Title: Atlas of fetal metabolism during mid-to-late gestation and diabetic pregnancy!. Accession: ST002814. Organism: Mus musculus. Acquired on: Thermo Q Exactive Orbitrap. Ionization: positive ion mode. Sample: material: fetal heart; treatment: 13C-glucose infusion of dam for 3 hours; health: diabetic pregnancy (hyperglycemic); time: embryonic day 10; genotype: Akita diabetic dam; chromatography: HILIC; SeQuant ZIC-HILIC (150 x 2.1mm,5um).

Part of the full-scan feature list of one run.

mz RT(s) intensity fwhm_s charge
178.0712 304 1.5e4 25 -
213.1233 307 1.7e5 88 -
227.0791 307 1.6e5 19 1
187.1079 307 1.3e5 32 -
150.0374 307 1.1e5 22 -
116.1074 307 1.1e5 29 -
146.0601 307 8.6e4 26 -
150.0107 307 7.9e4 22 -
152.0474 307 7.7e4 251 -
150.0766 307 7.2e4 19 -
445.1648 307 5.5e4 92 -
144.0808 307 4.7e4 26 -
765.2279 307 4.2e4 25 1
205.0869 307 3.2e4 38 -
205.0640 307 2.5e4 13 -
197.0591 307 2.3e4 19 -
473.1776 307 2.2e4 16 -
193.1337 307 2.1e4 185 -
170.0601 307 2.0e4 19 -
492.2195 307 1.6e4 22 -
336.1927 307 1.5e4 35 -
198.1489 307 1.4e4 38 -
118.1022 310 1.6e5 19 -
118.0988 310 1.6e5 29 -
150.1081 310 8.3e4 29 -
243.0531 310 7.9e4 22 -
409.1869 310 7.3e4 19 -
118.0504 310 6.5e4 54 -
136.0428 310 5.9e4 22 -
473.2063 310 5.8e4 54 -
106.0503 310 4.8e4 29 -
134.1593 310 3.8e4 22 -
159.0917 310 2.8e4 29 -
308.1603 310 2.5e4 16 -
298.0965 310 1.9e4 61 -
140.0455 310 1.9e4 16 -
820.2652 310 1.9e4 16 -
119.0164 313 6.8e4 26 -
339.0586 313 5.3e4 29 -
227.0637 313 4.1e4 26 -
134.1355 313 3.5e4 22 -
150.0837 313 2.8e4 26 -
375.2025 313 2.5e4 19 -
203.1028 313 2.1e4 51 -
205.1072 313 1.9e4 12 -
201.0871 316 1.7e5 32 1
416.1849 316 1.6e5 29 1
212.0586 316 9.7e4 35 -
217.1184 316 8.7e4 35 -
491.2166 316 7.7e4 44 -
173.1286 316 3.5e4 32 -
212.1388 316 3.4e4 58 -
251.1235 316 2.5e4 22 -
173.0422 316 2.2e4 16 -
191.1028 316 2.0e4 35 -
215.1391 316 1.5e4 51 -
205.0822 319 1.3e5 29 1
114.0554 319 1.1e5 29 -
382.2004 319 5.6e4 124 -
184.0718 319 4.9e4 26 -
420.1975 319 2.4e4 70 -
185.0558 319 2.1e4 19 -
230.1138 319 1.4e4 16 -
180.0445 319 1.2e4 22 -
194.0484 323 1.6e5 35 -
132.0657 323 1.0e5 32 -
245.0162 323 9.5e4 38 -
212.1770 323 9.2e4 67 -
327.0078 323 7.3e4 51 -
322.0524 323 7.2e4 19 -
212.1119 323 6.0e4 29 -
201.1290 323 4.8e4 16 -
538.0960 323 4.8e4 32 -
167.0452 323 4.6e4 35 -
382.0928 323 4.4e4 22 -
130.1593 323 4.3e4 29 -
275.1025 323 4.1e4 32 -
184.0606 323 3.9e4 41 -
390.1328 323 3.5e4 29 -
310.1495 323 3.1e4 29 -
406.1819 323 3.1e4 38 -
618.1821 323 3.1e4 80 -
157.0245 323 3.0e4 16 -
226.0743 323 3.0e4 22 -
214.1267 323 2.8e4 45 -
483.1195 323 2.6e4 13 -
342.2023 323 2.5e4 162 -
221.0922 323 2.4e4 38 -
469.0502 323 2.2e4 13 -
260.9901 323 2.0e4 32 -
186.0763 323 2.0e4 35 -
141.1136 323 1.8e4 38 -
443.0533 323 1.8e4 13 -
171.1003 323 1.7e4 29 -
316.9854 323 1.5e4 13 -
279.0296 326 1.8e5 22 -
258.1197 326 1.8e5 29 1
371.1578 326 1.4e5 25 1
239.0081 326 1.4e5 25 -
261.1445 326 1.3e5 26 -
348.1417 326 1.0e5 19 -
301.0114 326 9.3e4 29 -
160.0605 326 9.0e4 26 -
212.0148 326 8.2e4 44 -
231.0976 326 8.0e4 25 -
645.1072 326 7.8e4 19 -
838.2037 326 6.8e4 28 1
501.0567 326 5.6e4 19 -
217.0682 326 5.3e4 26 -
212.1245 326 5.2e4 13 -
212.1789 326 4.9e4 41 -
266.1234 326 4.8e4 32 -
412.1400 326 4.7e4 22 -
232.0945 326 4.7e4 19 -
512.0998 326 4.5e4 25 -
527.0528 326 4.3e4 22 -
409.0829 326 4.2e4 19 -
656.1487 326 4.1e4 25 -
509.0424 326 4.0e4 19 -
450.0966 326 3.8e4 22 -
244.0750 326 3.5e4 19 -
212.0747 326 3.5e4 88 -
418.1641 326 3.4e4 29 -
101.0603 326 3.3e4 25 -
246.1101 326 3.1e4 19 -
287.0154 326 2.7e4 19 -
278.2479 326 2.7e4 48 -
82.9894 326 2.5e4 22 -
376.3420 326 2.4e4 35 -
212.1170 326 2.4e4 82 -
182.0483 326 2.2e4 25 -
191.1109 326 2.2e4 54 -
455.1804 326 2.1e4 19 -
408.0880 326 2.1e4 16 -
208.0922 326 2.1e4 22 -
180.0868 326 2.0e4 35 -
296.2583 326 2.0e4 38 -
249.0306 326 2.0e4 25 -
467.0428 326 1.9e4 25 -
605.0302 326 1.9e4 16 -
182.1025 326 1.7e4 16 -
230.1024 326 1.6e4 38 -
235.1695 326 1.5e4 16 -
212.0846 329 1.5e5 61 -
282.1197 329 1.3e5 22 -
445.0611 329 1.0e5 25 -
295.1289 329 8.7e4 25 -
816.2217 329 8.2e4 25 1
118.0535 329 7.2e4 35 -
444.1376 329 5.6e4 19 -
431.0648 329 5.5e4 19 -
201.0822 329 5.1e4 25 -
119.0706 329 5.0e4 28 -
116.1438 329 4.6e4 25 -
212.0533 329 4.2e4 41 -
308.0910 329 3.9e4 32 -
129.1025 329 3.9e4 25 -
439.0541 329 3.5e4 16 -
212.0786 329 3.2e4 41 -
623.1231 329 3.0e4 13 -
631.1109 329 2.6e4 13 -
359.1844 329 2.6e4 22 -
634.1669 329 2.6e4 16 -
165.0313 329 2.3e4 22 -
227.1140 329 2.3e4 35 -
653.0914 329 2.1e4 13 -
322.1610 329 2.1e4 19 -
667.0872 329 2.0e4 19 -
226.1073 329 1.9e4 41 -
155.1067 329 1.9e4 63 -
326.0116 329 1.9e4 25 -
198.1127 329 1.3e4 38 -
207.0975 329 1.2e4 19 -
141.0910 329 1.2e4 22 -
396.1085 332 1.5e5 22 -
212.1057 332 1.1e5 127 -
212.1036 332 1.0e5 57 -
212.1317 332 9.4e4 32 -
422.1051 332 8.2e4 19 -
529.2192 332 5.2e4 16 -
404.9853 332 3.1e4 35 -
518.1768 332 3.1e4 13 -
526.1626 332 2.8e4 13 -
238.1284 332 2.5e4 41 -
286.1145 332 2.5e4 29 -
196.0970 332 2.3e4 25 -
312.1651 332 2.3e4 16 -
461.0354 332 2.0e4 25 -
264.0483 332 1.9e4 25 -
213.1124 332 1.6e4 25 -
587.0193 332 1.3e4 13 -
212.0617 335 1.6e5 48 -
192.0867 335 9.9e4 25 -
356.2178 335 9.8e4 22 1
222.0972 335 7.1e4 35 -
284.1432 335 3.7e4 19 -
212.1087 335 3.7e4 48 -
500.0823 335 3.0e4 19 -
500.2968 335 2.5e4 16 -
158.0449 335 2.3e4 19 -
421.1084 335 2.1e4 16 -
298.2740 335 1.9e4 41 -
614.1808 335 1.9e4 41 -
365.2067 335 1.7e4 64 -
227.2118 335 1.3e4 35 -
152.1281 335 1.2e4 35 -
175.0715 338 1.5e5 22 -
278.1234 338 1.5e5 22 1
224.1129 338 1.3e5 35 -
282.0832 338 1.2e5 22 1
118.0821 338 1.2e5 19 -
210.0432 338 1.1e5 25 -
341.1740 338 9.1e4 22 -
352.1710 338 8.8e4 19 -
269.1356 338 7.8e4 13 -
306.1910 338 6.4e4 13 -
167.1544 338 6.2e4 32 -
235.0925 338 6.1e4 22 -
238.1073 338 4.0e4 45 -
399.3580 338 4.0e4 19 -
292.1504 338 3.6e4 16 -
164.0740 338 2.8e4 19 -
250.1398 338 2.7e4 16 -
327.1219 338 2.6e4 13 -
84.0815 338 2.6e4 35 -
281.1343 338 2.4e4 13 -
260.1129 338 2.3e4 16 -
339.1764 338 2.2e4 19 -
198.1239 338 2.2e4 131 -
178.1075 338 2.0e4 66 -
155.0564 338 2.0e4 19 -
119.0924 338 1.9e4 16 -
320.1703 338 1.8e4 19 -
177.0869 338 1.8e4 16 -
206.1388 342 2.0e5 19 -
733.2552 342 8.6e4 22 1
188.0918 342 7.2e4 26 -
189.1124 342 6.7e4 19 -
358.1066 342 5.4e4 32 -
212.0111 342 5.4e4 58 -
257.0741 342 4.6e4 29 -
171.1019 342 4.4e4 16 -
216.1231 342 3.9e4 29 -
277.0853 342 3.6e4 22 -
187.0714 342 3.5e4 22 -
155.0105 342 2.9e4 16 -
100.0398 342 2.8e4 19 -
255.1202 342 2.8e4 13 -
273.0484 342 2.4e4 16 -
120.0932 342 2.3e4 16 -
190.0984 342 1.8e4 19 -
196.0805 342 1.6e4 67 -
143.1068 342 1.4e4 19 -
147.0764 345 6.5e4 35 -
422.1823 345 3.6e4 38 -
376.1167 345 3.6e4 29 -
589.2203 345 3.2e4 22 -
90.0920 345 2.9e4 71 -
456.1037 345 2.5e4 45 -
192.1232 345 2.4e4 26 -
267.0586 345 2.3e4 26 -
218.1135 345 2.3e4 20 -
100.1126 345 1.3e4 35 -
394.0924 348 2.8e4 13 -
337.1602 348 2.7e4 20 -
452.3215 348 1.5e4 22 -
400.1148 351 2.1e5 26 1
267.1199 351 1.3e5 20 -
350.1554 351 5.4e4 20 -
498.2804 351 4.2e4 26 -
416.0886 351 3.4e4 19 -
174.0387 351 2.9e4 26 -
245.1495 351 2.7e4 13 -
168.0690 351 2.4e4 57 -
211.0942 351 2.3e4 16 -
325.1432 351 1.6e4 35 -
281.1132 351 1.5e4 32 -
162.1115 354 1.7e5 13 -
286.1759 354 1.0e5 33 -
309.1476 354 6.9e4 26 -
203.1391 354 3.8e4 29 -
371.1220 354 3.5e4 20 -
325.1062 354 3.3e4 13 -
381.1798 354 2.4e4 20 -
428.2391 354 2.2e4 16 -
189.1233 358 1.7e5 26 -
354.2020 358 1.0e5 33 -
422.1583 358 4.5e4 26 -
120.0844 358 4.4e4 23 -
397.3423 358 3.5e4 30 -
174.1490 358 2.4e4 13 -
245.1244 358 2.3e4 16 -
128.1070 358 2.3e4 26 -
434.0388 358 1.7e4 13 -
300.2014 358 1.6e4 26 -
343.2338 361 1.4e5 23 -
160.0345 361 1.1e5 26 -
786.1626 361 5.3e4 23 -
253.1159 361 5.1e4 23 -
306.0808 361 4.1e4 20 -
163.0390 361 2.8e4 16 -
219.0190 361 2.7e4 13 -
310.1070 361 2.5e4 16 -
115.9714 364 1.2e5 23 -
284.0987 364 9.3e4 29 -
248.1240 364 8.9e4 23 -
229.1547 364 8.9e4 29 -
154.0265 364 8.3e4 26 -
288.2027 364 5.9e4 29 -
122.0942 364 5.8e4 26 -
157.0973 364 5.5e4 29 -
119.0493 364 4.0e4 26 -
399.1618 364 3.2e4 13 -
216.0867 364 2.8e4 23 -
344.1341 364 2.8e4 36 -
173.0921 368 1.6e5 33 -
226.0450 368 9.5e4 26 -
219.1339 368 6.5e4 39 -
244.1292 368 5.8e4 29 -
297.1446 368 4.5e4 16 -
260.1969 368 4.1e4 20 -
326.0141 368 3.6e4 26 -
146.0812 371 2.1e5 26 -
143.0816 371 1.6e5 29 -
122.0656 371 1.6e5 20 -
115.0506 371 1.2e5 26 -
204.0632 371 6.8e4 23 -
369.2128 371 6.7e4 26 -
122.0633 371 6.3e4 16 -
272.0798 371 5.8e4 29 -
116.0971 371 5.1e4 23 -
147.0442 371 4.7e4 26 -
445.1647 371 4.5e4 59 -
123.0443 371 3.4e4 26 -
161.0920 374 1.3e5 20 -
198.0890 374 1.0e5 26 -
160.0782 374 8.1e4 16 -
203.1027 374 7.2e4 29 -
172.1205 374 6.1e4 26 -
279.1009 374 4.7e4 23 -
393.1687 374 3.8e4 39 -
154.0445 374 3.4e4 163 -
338.0747 374 2.9e4 20 -
254.1235 377 1.5e5 29 -
122.0774 377 1.2e5 13 -
122.0466 377 1.1e5 23 -
122.0852 377 1.1e5 19 -
122.0450 377 1.1e5 23 -
201.1234 377 9.6e4 23 -
200.0586 377 8.0e4 29 -
123.0784 377 6.7e4 26 -
122.0903 377 3.6e4 19 -
146.1374 377 3.1e4 16 -
292.1864 377 2.9e4 19 -
237.1962 377 2.5e4 296 -
162.0819 381 1.5e5 19 -
160.1123 381 1.3e5 23 -
160.1404 381 1.3e5 16 -
160.0807 381 9.7e4 16 -
161.1305 381 6.2e4 26 -
160.1607 381 4.9e4 16 -
549.2221 381 4.5e4 36 -
212.1161 381 3.6e4 70 -
350.1018 381 2.5e4 23 -
162.1236 384 2.1e5 19 -
188.0353 384 1.1e5 19 -
144.0656 384 5.8e4 39 -
178.1075 384 4.9e4 16 -
213.0637 384 4.7e4 19 -
204.0093 384 3.1e4 10 -
252.1443 384 2.4e4 116 -
247.1290 387 7.7e4 26 -
386.0991 387 7.6e4 23 -
122.0980 387 6.4e4 23 -
266.1236 387 3.5e4 23 -
276.0481 387 2.3e4 23 -
618.1822 387 1.9e4 19 -
220.0817 390 2.0e5 33 -
385.1288 390 1.4e5 23 -
124.0873 390 8.1e4 181 -
164.0668 390 5.3e4 39 -
224.0917 390 3.4e4 49 -
471.1617 390 2.5e4 23 -
596.2161 390 2.1e4 13 -
104.0596 390 2.0e4 26 -
238.0923 394 1.0e5 39 -
432.1067 394 4.9e4 20 -
408.1656 394 4.3e4 16 -
243.0005 394 4.2e4 20 -
89.0352 394 2.6e4 23 -
314.1001 394 2.3e4 16 -
236.9927 394 2.2e4 13 -
294.2428 394 1.8e4 13 -
141.0508 394 1.6e4 16 -
216.0633 397 1.8e5 29 -
299.3057 397 1.7e5 29 -
269.0398 397 1.7e5 19 -
192.1232 397 1.6e5 29 -
302.0999 397 1.1e5 20 -
563.5514 397 1.1e5 13 -
